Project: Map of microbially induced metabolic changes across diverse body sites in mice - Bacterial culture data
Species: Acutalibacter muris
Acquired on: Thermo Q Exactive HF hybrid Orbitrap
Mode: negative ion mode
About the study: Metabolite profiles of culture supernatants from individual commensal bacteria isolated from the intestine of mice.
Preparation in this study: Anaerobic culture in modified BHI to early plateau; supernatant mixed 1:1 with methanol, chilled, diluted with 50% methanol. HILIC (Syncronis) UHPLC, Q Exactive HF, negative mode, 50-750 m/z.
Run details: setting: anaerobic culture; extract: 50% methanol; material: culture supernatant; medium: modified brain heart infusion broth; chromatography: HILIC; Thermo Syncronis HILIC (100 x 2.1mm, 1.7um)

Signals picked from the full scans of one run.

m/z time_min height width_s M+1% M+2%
126.904 7.42 4.0e5 39 - -
330.202 7.47 2.5e5 8 16 -
162.076 7.49 1.9e5 5 6 -
91.003 7.50 4.4e5 13 - -
252.145 7.50 4.3e5 5 10 -
298.150 7.50 2.8e5 5 12 -
132.867 7.52 1.9e5 11 - -
134.864 7.52 1.2e5 10 - -
305.016 7.54 5.3e5 3 9 -
330.103 7.55 1.5e6 66 11 7
178.880 7.59 2.1e5 11 2 41
331.106 7.59 1.5e5 9 5 -
247.808 7.59 1.4e5 19 - -
316.946 7.63 2.0e5 11 5 2
248.959 7.64 4.4e5 13 4 1
560.273 7.66 3.0e5 5 25 4
91.003 7.69 4.0e5 6 - -
255.095 7.71 2.9e5 5 8 -
187.108 7.73 1.8e6 5 9 -
221.092 7.75 4.0e5 4 11 -
291.145 7.75 1.3e5 5 14 -
217.118 7.76 9.7e5 8 - -
273.155 7.76 5.4e5 5 11 -
319.161 7.76 2.9e5 5 13 -
244.129 7.76 1.9e5 5 9 -
231.134 7.78 8.1e5 8 11 1
251.102 7.80 1.3e5 5 11 -
489.233 7.82 1.4e5 5 27 -
219.080 7.84 7.4e5 4 8 4
473.205 7.84 6.7e5 5 21 4
91.003 7.84 4.1e5 7 - -
344.181 7.84 1.6e5 4 15 -
187.108 7.85 3.4e6 4 8 -
255.095 7.85 3.9e5 4 9 -
316.186 7.85 2.1e5 4 13 -
259.128 7.92 3.9e5 3 12 -
256.093 7.94 3.1e5 5 10 1
224.802 7.94 1.4e5 20 - -
132.867 7.95 2.1e5 14 - -
134.864 7.95 1.3e5 14 - -
251.102 7.97 1.9e5 4 10 -
258.144 7.97 1.6e5 4 10 -
302.171 7.97 1.4e5 4 15 -
173.092 7.99 1.6e6 3 7 -
241.079 7.99 2.3e5 3 7 3
332.181 8.00 3.0e5 3 16 -
118.050 8.03 3.0e6 4 4 -
186.037 8.03 1.1e6 4 5 1
259.090 8.03 3.8e5 4 8 -
288.155 8.03 1.7e5 4 13 -
728.342 8.03 1.6e5 4 38 7
74.024 8.03 1.3e5 4 - -
259.128 8.04 1.5e6 5 13 1
203.103 8.04 6.7e5 4 7 -
301.150 8.04 2.8e5 3 12 -
205.064 8.04 1.6e5 3 - -
88.040 8.04 1.6e5 4 - -
330.165 8.04 1.4e5 5 14 -
223.082 8.04 1.2e5 3 9 -
650.385 8.05 6.2e5 3 35 6
217.118 8.07 2.3e6 6 10 1
285.105 8.07 2.3e5 6 9 -
235.075 8.08 2.5e5 3 7 -
342.165 8.09 2.1e5 3 16 -
185.092 8.09 1.9e5 3 - -
245.113 8.11 7.4e5 4 10 1
173.092 8.11 7.2e5 3 8 -
318.165 8.11 4.5e5 3 12 -
132.867 8.11 4.0e5 3 - -
134.864 8.11 2.5e5 3 - -
134.865 8.11 1.7e5 3 - -
316.150 8.11 1.2e5 5 12 -
369.212 8.11 1.2e5 3 19 -
288.155 8.12 2.1e5 4 11 -
506.234 8.13 5.7e5 3 - -
91.003 8.13 3.8e5 6 - -
576.232 8.13 2.5e5 2 - -
88.040 8.13 2.2e5 4 - -
130.062 8.13 1.7e5 2 - -
583.307 8.13 1.2e5 3 27 -
258.144 8.14 1.3e6 5 12 1
682.375 8.14 1.8e5 3 31 -
160.841 8.16 1.6e6 6 - -
162.838 8.16 1.5e6 4 2 32
190.928 8.16 1.3e6 3 3 -
244.129 8.16 1.1e6 5 11 -
146.938 8.16 9.8e5 3 1 -
170.870 8.16 5.4e5 4 - -
126.880 8.16 4.4e5 6 - -
231.930 8.16 3.8e5 3 3 2
172.867 8.16 3.6e5 4 - -
180.899 8.16 3.3e5 4 - -
128.877 8.16 2.7e5 6 - -
136.909 8.16 1.9e5 6 - -
102.956 8.16 1.8e5 3 - -
102.948 8.16 1.7e5 3 - -
274.139 8.17 1.7e5 7 11 -
104.035 8.18 3.3e6 4 3 -
172.022 8.18 5.9e5 4 4 -
231.059 8.18 4.7e5 2 - -
74.024 8.18 1.7e5 4 - -
131.046 8.19 1.3e6 4 4 1
245.113 8.19 5.5e5 3 10 -
113.035 8.19 1.3e5 4 - -
304.150 8.20 3.4e5 4 11 -
145.061 8.20 2.7e5 4 - -
231.097 8.20 1.9e5 3 8 -
315.166 8.20 1.5e5 4 14 -
199.033 8.20 1.4e5 4 - -
342.165 8.20 1.3e5 3 - -
159.077 8.22 1.2e6 3 6 -
203.103 8.22 9.5e5 3 9 -
426.234 8.22 3.3e5 4 21 -
215.103 8.22 1.7e5 3 8 -
227.064 8.22 1.3e5 3 - -
301.150 8.23 4.7e5 3 13 -
288.155 8.23 1.8e5 3 12 -
160.841 8.24 6.5e5 2 - -
162.838 8.24 6.3e5 2 - -
190.928 8.24 5.2e5 4 - -
146.938 8.24 3.6e5 4 - -
126.880 8.24 2.4e5 2 - -
574.333 8.24 2.2e5 5 - -
164.835 8.24 2.0e5 2 - -
308.124 8.24 1.5e5 3 - -
128.877 8.24 1.5e5 4 - -
672.334 8.26 2.1e5 5 32 7
170.870 8.26 1.7e5 2 - -
655.255 8.26 1.3e5 3 - -
260.124 8.28 7.1e5 3 11 -
244.129 8.28 2.2e5 3 10 -
230.113 8.28 2.0e5 4 - -
442.229 8.29 2.0e5 5 19 -
164.038 8.29 1.5e5 4 6 -
626.295 8.31 4.4e5 2 28 -
146.045 8.32 1.2e7 3 5 1
189.087 8.32 1.5e6 3 7 -
128.035 8.32 9.2e5 4 4 -
102.056 8.32 6.0e5 3 4 -
243.097 8.32 4.9e5 3 - -
214.032 8.32 3.8e5 3 5 -
558.275 8.32 2.2e5 3 25 -
344.038 8.32 1.6e5 3 9 -
168.027 8.32 1.5e5 3 - -
374.155 8.32 1.3e5 3 15 -
145.061 8.33 9.7e5 4 4 -
219.097 8.33 8.8e5 3 - -
517.213 8.33 1.6e5 3 20 -
345.176 8.35 5.6e5 3 16 -
201.087 8.35 1.2e5 3 - -
265.093 8.37 2.5e5 3 - -
387.187 8.37 2.1e5 3 15 -
217.082 8.38 5.5e5 3 8 -
580.307 8.38 3.6e5 3 - -
190.927 8.38 2.9e5 3 3 -
146.938 8.38 2.4e5 3 - -
304.032 8.38 1.2e5 3 - -
175.071 8.39 6.7e5 4 5 -
267.145 8.39 4.4e5 4 12 -
499.250 8.39 1.4e5 2 21 -
242.113 8.40 2.3e5 3 - -
205.082 8.42 3.4e5 4 6 -
247.092 8.42 1.5e5 5 - -
214.048 8.42 1.4e5 2 - -
91.003 8.43 3.8e5 16 - -
228.098 8.44 5.6e5 4 9 -
359.155 8.44 2.6e5 3 15 -
256.129 8.45 6.8e5 2 - -
216.098 8.45 4.5e5 3 - -
162.838 8.45 1.7e5 3 - -
160.841 8.45 1.6e5 3 - -
364.197 8.47 1.8e6 3 18 -
227.114 8.47 4.7e5 3 - -
202.082 8.47 1.4e5 3 - -
267.145 8.48 1.2e6 3 12 1
233.077 8.48 1.9e5 3 - -
118.924 8.48 1.8e5 17 - -
161.056 8.48 1.4e5 3 - -
91.003 8.49 4.0e5 8 - -
275.087 8.49 1.8e5 3 - -
253.129 8.49 1.3e5 2 - -
317.145 8.51 5.9e5 3 12 -
286.187 8.51 3.2e5 3 11 -
191.066 8.51 1.4e5 3 - -
132.030 8.52 1.1e6 5 4 1
258.181 8.52 8.8e5 4 13 -
302.099 8.52 2.5e5 2 - -
232.093 8.53 2.2e5 3 8 -
303.129 8.53 2.1e5 3 10 -
523.322 8.53 1.7e5 3 - -
474.182 8.53 1.6e5 2 18 -
524.245 8.53 1.4e5 2 - -
134.894 8.54 1.8e5 9 - -
354.176 8.54 1.5e5 4 14 3
334.124 8.54 1.3e5 3 - -
171.006 8.56 1.0e6 4 2 1
274.103 8.56 1.9e5 3 - -
154.061 8.57 2.8e6 4 6 -
444.226 8.57 3.8e5 3 19 -
395.203 8.57 2.8e5 3 15 -
